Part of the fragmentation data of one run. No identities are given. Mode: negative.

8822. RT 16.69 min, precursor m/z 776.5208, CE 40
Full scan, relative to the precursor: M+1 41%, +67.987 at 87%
• 119.117;0.28
• 189.803;0.29
• 255.234;0.42
• 255.898;0.28
• 269.249;0.50
• 283.243;0.29
• 302.276;1.00
• 327.233;0.45
• 644.665;0.32

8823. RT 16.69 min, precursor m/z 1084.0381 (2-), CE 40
• 290.089;1.00
• 302.290;0.87
• 339.939;0.30
• 623.206;0.38
• 917.482;0.51
• 917.971;0.46
• 1239.097;0.33
• 1270.976;0.34
• 1544.848;0.78
• 1545.866;0.43

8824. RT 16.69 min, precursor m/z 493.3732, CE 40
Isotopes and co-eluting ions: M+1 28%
• 78.959;0.29
• 180.940;0.24
• 247.911;0.23
• 302.285;0.71
• 385.233;0.26
• 493.370;1.00

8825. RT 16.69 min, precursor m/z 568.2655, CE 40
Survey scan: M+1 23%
• 75.062;0.41
• 78.959;1.00
• 152.996;0.42
• 262.010;0.68
• 357.068;0.38
• 421.970;0.49
• 500.472;0.44

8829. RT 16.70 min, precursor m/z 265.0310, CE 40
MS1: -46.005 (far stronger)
• 96.960;0.07
• 131.014;0.17
• 133.010;1.00
• 137.994;0.04
• 199.137;0.05
• 221.024;0.22
• 260.075;0.04
• 265.031;0.24

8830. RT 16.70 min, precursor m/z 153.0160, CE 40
• 78.959;0.04
• 133.010;1.00
• 153.016;0.17

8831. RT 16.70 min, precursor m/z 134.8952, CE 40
• 80.972;0.04
• 99.926;0.06
• 120.978;0.04
• 134.895;1.00

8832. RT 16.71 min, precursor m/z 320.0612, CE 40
• 101.956;0.39
• 153.094;0.37
• 230.943;0.33
• 302.278;1.00
• 302.320;0.58

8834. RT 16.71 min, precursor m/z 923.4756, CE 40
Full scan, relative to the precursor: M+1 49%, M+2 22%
• 78.959;0.49
• 82.011;0.24
• 94.095;0.23
• 108.095;0.23
• 169.882;0.24
• 302.279;1.00

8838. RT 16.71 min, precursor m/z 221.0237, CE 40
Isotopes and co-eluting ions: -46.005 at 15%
• 87.007;0.04
• 89.003;0.11
• 100.981;0.01
• 107.013;0.02
• 159.160;0.01
• 177.017;0.02
• 198.243;0.01
• 203.014;0.03
• 221.024;1.00

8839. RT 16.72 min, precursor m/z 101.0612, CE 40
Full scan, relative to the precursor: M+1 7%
• 99.926;0.85
• 100.926;0.22
• 100.934;0.26
• 101.061;1.00

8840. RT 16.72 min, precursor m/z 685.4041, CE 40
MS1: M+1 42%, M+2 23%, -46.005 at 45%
• 52.969;0.08
• 75.885;0.10
• 167.168;0.11
• 229.015;0.09
• 302.285;0.41
• 363.150;0.30
• 381.160;1.00
• 621.350;0.11
• 625.383;0.58

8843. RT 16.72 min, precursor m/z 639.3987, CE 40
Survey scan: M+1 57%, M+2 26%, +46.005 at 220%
• 62.090;0.06
• 108.890;0.08
• 110.075;0.06
• 224.973;0.07
• 302.263;0.10
• 302.305;0.20
• 363.149;0.41
• 395.176;1.00
• 445.440;0.06
• 639.399;0.32

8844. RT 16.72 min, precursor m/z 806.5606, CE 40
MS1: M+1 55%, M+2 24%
• 78.959;0.66
• 84.911;0.28
• 152.996;0.31
• 253.219;0.66
• 255.233;0.83
• 302.282;1.00
• 671.465;0.36

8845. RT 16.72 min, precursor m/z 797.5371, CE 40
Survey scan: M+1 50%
• 69.914;0.43
• 100.017;0.46
• 137.974;0.66
• 302.298;0.66
• 303.232;0.76
• 473.240;0.59
• 797.530;1.00

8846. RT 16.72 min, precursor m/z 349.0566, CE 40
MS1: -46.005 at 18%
• 149.144;0.76
• 171.192;0.71
• 176.124;0.81
• 218.032;1.00
• 304.087;0.74

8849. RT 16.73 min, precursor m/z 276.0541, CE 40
• 130.018;0.81
• 131.014;1.00
• 144.034;0.34
• 145.030;0.42
• 187.214;0.08
• 232.047;0.30
• 233.043;0.13
• 258.044;0.16
• 270.318;0.10
• 276.054;0.39

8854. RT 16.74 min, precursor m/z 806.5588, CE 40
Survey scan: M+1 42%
• 65.881;0.33
• 78.959;0.83
• 140.177;0.33
• 253.219;0.57
• 255.234;1.00
• 367.384;0.34
• 383.910;0.35
• 554.178;0.35
• 569.436;0.38
• 736.570;0.45

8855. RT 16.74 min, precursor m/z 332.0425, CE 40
• 93.529;0.32
• 200.948;0.30
• 314.031;1.00
• 332.041;0.96

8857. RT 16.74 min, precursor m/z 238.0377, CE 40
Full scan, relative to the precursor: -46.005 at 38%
• 59.014;1.00
• 60.017;0.17
• 85.947;0.07
• 188.883;0.07
• 195.960;0.08
• 220.026;0.08

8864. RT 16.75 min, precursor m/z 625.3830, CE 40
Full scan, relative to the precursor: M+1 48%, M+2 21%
• 210.957;0.07
• 302.269;0.07
• 302.311;0.11
• 363.150;0.30
• 365.128;0.06
• 381.160;1.00
• 406.306;0.04
• 455.236;0.04
• 463.686;0.04
• 625.381;0.21

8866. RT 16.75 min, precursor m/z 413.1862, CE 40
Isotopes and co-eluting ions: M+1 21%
• 90.064;0.11
• 154.948;0.22
• 168.963;1.00
• 292.273;0.13
• 413.188;0.15

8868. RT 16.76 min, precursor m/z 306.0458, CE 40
• 75.910;0.05
• 130.018;0.18
• 131.014;0.21
• 155.832;0.05
• 174.025;0.90
• 175.021;0.75
• 244.028;0.11
• 262.039;0.12
• 288.035;1.00
• 306.045;0.23

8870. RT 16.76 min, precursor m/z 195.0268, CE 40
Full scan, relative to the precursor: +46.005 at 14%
• 51.047;0.15
• 59.014;0.34
• 131.014;1.00
• 132.013;0.43
• 133.011;0.22
• 163.025;0.18
• 175.023;0.33
• 176.020;0.18
• 177.018;0.20

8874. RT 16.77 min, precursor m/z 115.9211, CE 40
• 99.926;0.40
• 115.921;1.00

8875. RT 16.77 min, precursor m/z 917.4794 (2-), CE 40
• 126.057;0.06
• 142.051;0.03
• 154.051;0.04
• 290.089;0.26
• 302.277;0.04
• 876.251;0.03
• 917.478;1.00
• 1543.855;0.07
• 1544.859;0.13
• 1545.871;0.08

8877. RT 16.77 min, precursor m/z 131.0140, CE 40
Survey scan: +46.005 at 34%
• 50.295;0.10
• 51.575;0.10
• 107.698;0.09
• 112.547;0.09
• 115.921;0.81
• 131.014;1.00

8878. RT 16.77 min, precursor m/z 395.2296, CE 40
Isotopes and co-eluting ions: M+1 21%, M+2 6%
• 59.014;1.00
• 80.968;0.13
• 213.039;0.11
• 302.280;0.14

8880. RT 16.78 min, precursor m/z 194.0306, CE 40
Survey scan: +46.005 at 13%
• 59.014;0.58
• 107.012;0.39
• 130.017;1.00
• 131.014;0.45
• 171.886;0.42

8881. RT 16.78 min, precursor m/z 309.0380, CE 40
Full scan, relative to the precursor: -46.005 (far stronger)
• 59.033;0.45
• 107.982;0.54
• 177.016;1.00
• 291.027;0.87

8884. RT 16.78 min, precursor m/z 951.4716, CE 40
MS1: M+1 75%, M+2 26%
• 78.959;0.74
• 149.936;0.10
• 152.996;0.20
• 261.145;0.09
• 283.265;0.46
• 382.389;0.09
• 473.931;0.09
• 582.566;0.11
• 836.403;0.11
• 951.469;1.00

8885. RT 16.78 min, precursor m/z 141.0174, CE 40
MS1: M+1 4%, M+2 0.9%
• 54.036;0.04
• 58.069;0.04
• 59.014;1.00

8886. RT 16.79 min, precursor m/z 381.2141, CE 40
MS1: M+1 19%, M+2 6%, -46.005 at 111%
• 59.014;1.00
• 74.886;0.16
• 76.930;0.17
• 190.974;0.16
• 302.288;0.98
• 363.143;0.19

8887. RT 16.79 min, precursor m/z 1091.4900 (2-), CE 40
• 166.174;0.09
• 186.936;0.10
• 290.089;0.38
• 303.774;0.10
• 552.964;0.11
• 602.068;0.10
• 617.346;0.11
• 728.635;0.11
• 1091.487;1.00
• 1893.906;0.13

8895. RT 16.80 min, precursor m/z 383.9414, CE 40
• 59.014;1.00
• 173.033;0.20
• 175.859;0.21
• 235.975;0.41
• 302.267;0.37
• 302.310;0.60

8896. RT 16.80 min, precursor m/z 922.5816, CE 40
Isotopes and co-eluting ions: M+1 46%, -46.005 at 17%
• 141.018;1.00
• 172.949;0.15
• 179.027;0.15
• 254.197;0.15
• 271.930;0.17
• 299.921;0.17
• 375.281;0.15

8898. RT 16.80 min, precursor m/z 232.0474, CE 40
• 59.014;0.07
• 67.918;0.02
• 80.967;0.02
• 86.010;0.02
• 87.007;0.04
• 101.023;0.02
• 143.925;0.03
• 187.940;0.03
• 197.221;0.02
• 232.047;1.00

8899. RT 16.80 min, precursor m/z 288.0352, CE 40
• 74.400;0.05
• 83.686;0.04
• 103.416;0.04
• 163.668;0.04
• 196.943;0.04
• 223.371;0.05
• 244.029;0.04
• 285.549;0.05
• 288.035;1.00

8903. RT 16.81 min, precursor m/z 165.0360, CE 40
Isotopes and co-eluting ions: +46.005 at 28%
• 52.011;0.16
• 108.001;0.17
• 145.030;1.00
• 149.010;0.34

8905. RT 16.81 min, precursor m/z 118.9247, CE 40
• 67.905;0.03
• 101.924;0.04
• 118.925;1.00

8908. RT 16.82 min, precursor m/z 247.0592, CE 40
• 54.195;0.23
• 65.575;0.25
• 75.276;0.24
• 90.528;0.26
• 99.204;0.23
• 115.021;1.00
• 247.060;0.92

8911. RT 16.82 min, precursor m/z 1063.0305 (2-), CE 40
• 150.876;0.30
• 290.089;1.00
• 323.645;0.31
• 538.700;0.29
• 917.480;0.62
• 917.982;0.69
• 1106.349;0.34
• 1205.625;0.35
• 1544.871;0.41
• 1545.852;0.50

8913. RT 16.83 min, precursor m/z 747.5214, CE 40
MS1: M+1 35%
• 78.959;0.32
• 95.089;0.18
• 188.924;0.18
• 255.234;0.35
• 281.248;0.99
• 283.266;0.22
• 302.279;0.59
• 434.404;0.19
• 495.812;0.20
• 747.515;1.00

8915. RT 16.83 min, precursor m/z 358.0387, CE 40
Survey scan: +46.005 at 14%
• 171.171;0.21
• 240.812;0.25
• 314.034;0.39
• 358.039;1.00

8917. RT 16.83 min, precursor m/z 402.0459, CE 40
• 51.055;0.42
• 183.086;0.44
• 302.285;0.65
• 382.342;0.41
• 384.035;1.00
• 402.046;0.66

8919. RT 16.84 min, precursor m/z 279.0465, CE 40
• 53.988;0.12
• 131.014;0.24
• 133.010;1.00
• 156.068;0.15

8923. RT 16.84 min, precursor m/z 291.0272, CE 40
• 65.006;0.17
• 131.014;0.37
• 145.030;0.52
• 185.005;0.17
• 258.858;0.17
• 258.899;0.20
• 291.029;1.00

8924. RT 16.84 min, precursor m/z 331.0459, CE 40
• 287.039;0.36
• 302.276;0.15
• 302.307;0.15
• 309.675;0.13
• 313.037;0.68
• 331.046;1.00

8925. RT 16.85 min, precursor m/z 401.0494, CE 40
• 54.365;0.23
• 67.899;0.25
• 71.534;0.27
• 116.383;0.28
• 313.033;0.31
• 383.038;1.00

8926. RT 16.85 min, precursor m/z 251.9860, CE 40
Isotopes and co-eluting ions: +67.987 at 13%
• 98.076;0.66
• 191.965;1.00
• 209.976;0.91
• 236.007;0.74

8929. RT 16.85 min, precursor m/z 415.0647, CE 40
• 61.180;0.44
• 63.185;0.55
• 69.507;0.46
• 99.429;0.42
• 187.262;0.47
• 397.053;1.00
• 415.069;0.62

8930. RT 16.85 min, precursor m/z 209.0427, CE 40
• 55.822;0.41
• 57.166;0.38
• 59.014;1.00
• 84.324;0.35
• 102.616;0.37
• 131.334;0.41
• 137.197;0.36
• 147.059;0.39
• 161.573;0.36
• 181.832;0.35

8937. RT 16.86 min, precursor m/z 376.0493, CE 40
• 58.898;0.90
• 67.345;0.91
• 68.524;0.77
• 93.853;0.87
• 166.745;0.81
• 166.914;0.84
• 192.366;1.00
• 214.483;0.99

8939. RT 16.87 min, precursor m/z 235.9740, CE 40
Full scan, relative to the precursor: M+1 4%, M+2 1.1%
• 59.014;1.00
• 191.984;0.08
• 235.974;0.05

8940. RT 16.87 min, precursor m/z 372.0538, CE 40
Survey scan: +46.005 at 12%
• 67.980;0.28
• 80.975;0.40
• 217.203;0.30
• 227.925;0.29
• 285.075;0.25
• 286.741;0.28
• 302.280;0.34
• 328.047;0.50
• 358.039;0.35
• 372.054;1.00

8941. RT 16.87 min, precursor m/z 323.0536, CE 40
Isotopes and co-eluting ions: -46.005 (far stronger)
• 101.141;0.88
• 191.854;0.91
• 262.058;1.00
• 305.041;1.00
• 310.054;0.98

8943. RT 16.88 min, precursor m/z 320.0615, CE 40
• 62.964;0.29
• 131.014;0.37
• 174.024;1.00
• 175.021;0.75
• 188.040;0.61
• 189.036;0.54
• 202.220;0.34
• 215.276;0.32
• 288.038;0.54
• 302.051;0.99

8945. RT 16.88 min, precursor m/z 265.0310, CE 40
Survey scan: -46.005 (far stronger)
• 131.014;0.27
• 133.009;1.00
• 221.024;0.20
• 245.026;0.04
• 247.022;0.07
• 265.032;0.26

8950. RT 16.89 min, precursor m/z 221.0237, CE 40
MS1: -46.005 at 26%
• 87.007;0.04
• 89.003;0.13
• 107.013;0.01
• 160.938;0.01
• 177.016;0.03
• 178.950;0.01
• 202.948;0.01
• 203.013;0.03
• 219.028;0.01
• 221.024;1.00

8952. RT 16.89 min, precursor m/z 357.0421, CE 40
• 73.042;0.10
• 105.938;0.10
• 123.126;0.11
• 140.012;0.10
• 153.834;0.09
• 313.035;0.47
• 314.035;0.10
• 357.042;1.00

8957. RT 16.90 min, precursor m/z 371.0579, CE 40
• 56.679;0.28
• 59.014;0.79
• 65.177;0.32
• 113.325;0.30
• 254.041;0.31
• 371.059;1.00

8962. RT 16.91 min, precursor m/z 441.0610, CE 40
• 51.056;0.43
• 73.079;0.39
• 118.974;0.45
• 149.134;0.43
• 248.881;0.49
• 302.295;1.00
• 316.224;0.48
• 441.058;0.94

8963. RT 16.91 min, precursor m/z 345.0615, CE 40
• 77.046;0.42
• 134.043;0.51
• 149.136;0.46
• 156.183;0.48
• 259.311;0.55
• 260.825;0.54
• 327.053;0.61
• 345.061;1.00

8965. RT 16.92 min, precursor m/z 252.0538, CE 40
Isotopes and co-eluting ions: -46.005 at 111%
• 54.742;0.75
• 67.297;0.71
• 177.949;0.96
• 191.965;0.95
• 209.976;1.00

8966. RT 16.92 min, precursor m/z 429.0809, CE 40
• 86.955;0.71
• 169.138;0.70
• 397.052;0.98
• 411.068;1.00

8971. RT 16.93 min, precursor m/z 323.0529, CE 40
• 66.186;0.78
• 68.839;0.82
• 76.380;0.98
• 167.572;1.00
• 177.017;0.92

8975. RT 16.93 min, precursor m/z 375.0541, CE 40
• 78.900;0.21
• 90.117;0.21
• 91.895;0.23
• 190.840;0.23
• 302.300;1.00

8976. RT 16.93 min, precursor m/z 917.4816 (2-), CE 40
• 141.084;0.81
• 227.166;0.67
• 257.274;0.67
• 639.457;0.72
• 796.190;0.71
• 842.386;0.87
• 917.495;1.00
• 1184.505;0.70
• 1462.444;0.73
• 1576.769;0.74

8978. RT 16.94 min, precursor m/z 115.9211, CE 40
• 99.926;0.41
• 100.926;0.01
• 115.921;1.00

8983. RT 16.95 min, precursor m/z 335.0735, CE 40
• 55.109;0.82
• 55.304;0.74
• 60.480;0.74
• 67.379;0.73
• 82.267;1.00
• 89.215;0.84
• 176.161;0.85
• 324.559;0.91

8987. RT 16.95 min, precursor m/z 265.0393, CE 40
• 131.014;0.26
• 132.013;0.04
• 133.009;1.00
• 134.009;0.03
• 221.023;0.21
• 245.025;0.04
• 247.021;0.10

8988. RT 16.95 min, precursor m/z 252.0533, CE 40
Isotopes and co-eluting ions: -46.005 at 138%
• 60.736;0.93
• 64.701;0.95
• 82.407;1.00
• 171.609;0.99

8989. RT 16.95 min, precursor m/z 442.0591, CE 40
• 55.566;0.35
• 68.753;0.35
• 68.776;0.33
• 86.630;0.30
• 113.645;0.33
• 320.396;0.39
• 442.055;1.00

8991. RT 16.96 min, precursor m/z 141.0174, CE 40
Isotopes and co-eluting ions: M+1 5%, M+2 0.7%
• 59.014;1.00

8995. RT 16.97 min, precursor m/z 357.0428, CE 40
• 95.891;0.11
• 164.166;0.10
• 302.286;0.26
• 313.035;0.40
• 316.714;0.10
• 357.042;1.00

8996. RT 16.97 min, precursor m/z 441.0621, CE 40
• 86.009;0.32
• 234.119;0.31
• 381.062;0.35
• 441.059;1.00

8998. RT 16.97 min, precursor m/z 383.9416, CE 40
• 59.014;1.00
• 174.967;0.19
• 207.979;0.40
• 219.117;0.24
• 235.974;0.33
• 302.269;0.27
• 302.304;0.28
• 314.714;0.20

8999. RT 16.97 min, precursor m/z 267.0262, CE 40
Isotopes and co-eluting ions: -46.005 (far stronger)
• 133.010;1.00
• 135.005;0.86
• 135.016;0.37
• 258.087;0.26
• 267.027;0.36

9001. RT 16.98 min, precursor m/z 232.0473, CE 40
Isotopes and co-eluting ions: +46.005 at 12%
• 59.014;0.02
• 86.010;0.02
• 87.007;0.04
• 101.022;0.02
• 130.018;0.02
• 142.924;0.01
• 143.925;0.02
• 172.029;0.01
• 223.026;0.01
• 232.047;1.00

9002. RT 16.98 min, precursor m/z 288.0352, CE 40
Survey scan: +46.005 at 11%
• 126.105;0.02
• 244.029;0.05
• 288.036;1.00

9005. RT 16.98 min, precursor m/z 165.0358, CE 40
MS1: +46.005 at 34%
• 69.929;0.08
• 145.030;1.00
• 146.029;0.14

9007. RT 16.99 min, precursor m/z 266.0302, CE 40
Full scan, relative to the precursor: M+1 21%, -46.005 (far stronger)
• 71.990;0.26
• 132.013;0.99
• 133.010;1.00
• 134.009;0.67
• 135.005;0.76
• 249.041;0.29

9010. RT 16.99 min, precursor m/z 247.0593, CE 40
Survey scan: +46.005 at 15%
• 115.021;1.00
• 124.154;0.13
• 142.926;0.13
• 203.035;0.25
• 203.994;0.13
• 247.062;0.79

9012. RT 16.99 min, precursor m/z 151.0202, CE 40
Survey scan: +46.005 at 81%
• 131.014;1.00
• 132.013;0.28
• 136.016;0.05
• 151.022;0.08

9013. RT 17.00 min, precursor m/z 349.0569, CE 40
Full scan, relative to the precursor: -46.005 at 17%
• 72.881;0.19
• 217.035;0.52
• 218.032;1.00
• 331.043;0.50

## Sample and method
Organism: Mus musculus
MS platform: Thermo Q Exactive HF hybrid Orbitrap
Study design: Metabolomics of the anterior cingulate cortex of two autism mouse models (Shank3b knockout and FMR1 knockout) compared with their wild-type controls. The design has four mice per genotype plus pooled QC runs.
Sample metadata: material: anterior cingulate cortex; genotype: FMR1 knockout; chromatography: Reversed phase; Thermo Hypersil GOLD aQ (100 x 2.1mm,1.9um); sample source: Anterior Cingulate Cortex; treatment: KO
Title: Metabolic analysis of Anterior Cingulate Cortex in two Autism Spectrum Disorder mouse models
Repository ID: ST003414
